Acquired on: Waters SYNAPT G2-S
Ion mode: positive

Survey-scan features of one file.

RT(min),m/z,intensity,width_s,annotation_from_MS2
1.32,137.060,2.8e3,24,
1.38,174.124,1.0e5,20,
1.38,153.066,9.7e4,16,
1.38,136.040,1.3e4,16,
1.38,326.087,7.7e3,16,
1.38,330.059,7.6e3,12,
1.38,154.051,3.8e3,20,
1.38,104.071,2.5e3,16,
1.38,175.048,2.3e3,13,
1.46,144.066,1.1e4,15,
1.46,173.079,5.4e3,15,
1.51,276.144,3.7e4,16,
1.51,182.068,2.0e4,12,
1.51,343.063,1.3e4,16,
1.51,257.113,9.7e3,16,
1.51,166.050,5.3e3,20,
1.51,181.049,2.4e3,44,
1.51,112.076,2.2e3,16,
1.57,260.149,3.9e4,15,
1.57,203.082,2.5e4,15,C11H11N2O2+
1.57,407.116,2.0e4,12,
1.57,221.092,1.1e4,15,
1.57,175.087,1.1e4,15,
1.57,130.066,6.4e3,15,
1.57,145.050,6.3e3,15,
1.57,205.053,5.0e3,25,
1.57,158.060,4.7e3,20,
1.57,157.076,4.5e3,23,
1.57,159.066,3.6e3,20,
1.57,423.089,2.5e3,12,
1.65,357.103,9.5e3,16,
1.65,155.056,8.3e3,16,
1.65,137.046,5.0e3,20,
1.65,384.187,4.7e3,20,
1.65,254.112,4.6e3,16,
1.65,379.086,4.6e3,20,
1.65,339.093,2.8e3,49,
1.65,143.035,2.4e3,20,
1.71,167.057,2.2e5,13,C6H7N4O2+
1.71,262.165,9.4e4,16,
1.71,197.067,2.9e4,17,
1.71,226.119,1.9e4,17,
1.71,154.050,1.6e4,17,
1.71,110.036,1.3e4,17,
1.71,173.056,7.6e3,24,
1.71,201.074,7.1e3,17,
1.71,151.062,6.1e3,20,
1.71,148.040,4.1e3,28,
1.71,124.076,3.9e3,17,
1.71,187.108,3.8e3,25,
1.71,222.075,3.3e3,23,
1.71,150.092,2.9e3,16,
1.71,240.085,2.9e3,21,
1.71,180.103,2.7e3,17,
1.71,274.072,2.4e3,37,
1.79,367.150,1.0e5,12,
1.79,120.081,7.9e4,12,C8H10N+
1.79,288.144,2.3e4,12,
1.79,181.097,1.8e4,29,
1.79,166.086,1.2e4,17,
1.79,256.118,1.1e4,17,
1.79,353.084,9.6e3,25,
1.79,247.108,9.1e3,17,
1.79,118.087,9.0e3,12,
1.79,103.055,8.8e3,12,
1.79,199.108,7.8e3,12,
1.79,217.105,6.8e3,17,
1.79,169.097,6.6e3,20,
1.79,127.040,5.8e3,40,
1.79,325.053,5.4e3,20,
1.79,253.117,5.1e3,20,
1.79,192.066,4.7e3,17,
1.79,204.086,4.0e3,35,
1.79,230.081,3.6e3,24,
1.79,251.102,2.7e3,45,
1.79,244.154,2.5e3,37,
1.79,138.092,2.5e3,29,
1.85,290.160,3.6e5,13,
1.85,180.088,1.2e5,17,
1.85,182.079,2.3e4,17,
1.85,227.103,2.0e4,20,
1.85,130.050,1.4e4,17,
1.85,170.080,1.3e4,13,
1.85,401.141,1.3e4,24,
1.85,184.097,1.0e4,20,
1.85,235.080,9.8e3,13,
1.85,116.071,9.2e3,17,
1.85,213.076,9.1e3,17,
1.85,223.095,8.9e3,20,
1.85,274.165,7.7e3,17,
1.85,107.050,7.5e3,17,
1.85,240.123,5.8e3,25,
1.85,209.092,5.6e3,13,
1.85,381.078,5.3e3,20,
1.85,304.098,5.3e3,20,
1.85,153.055,4.8e3,29,
1.85,135.045,4.3e3,24,
1.85,152.071,4.0e3,34,
1.85,264.087,3.9e3,29,
1.85,194.118,3.8e3,17,
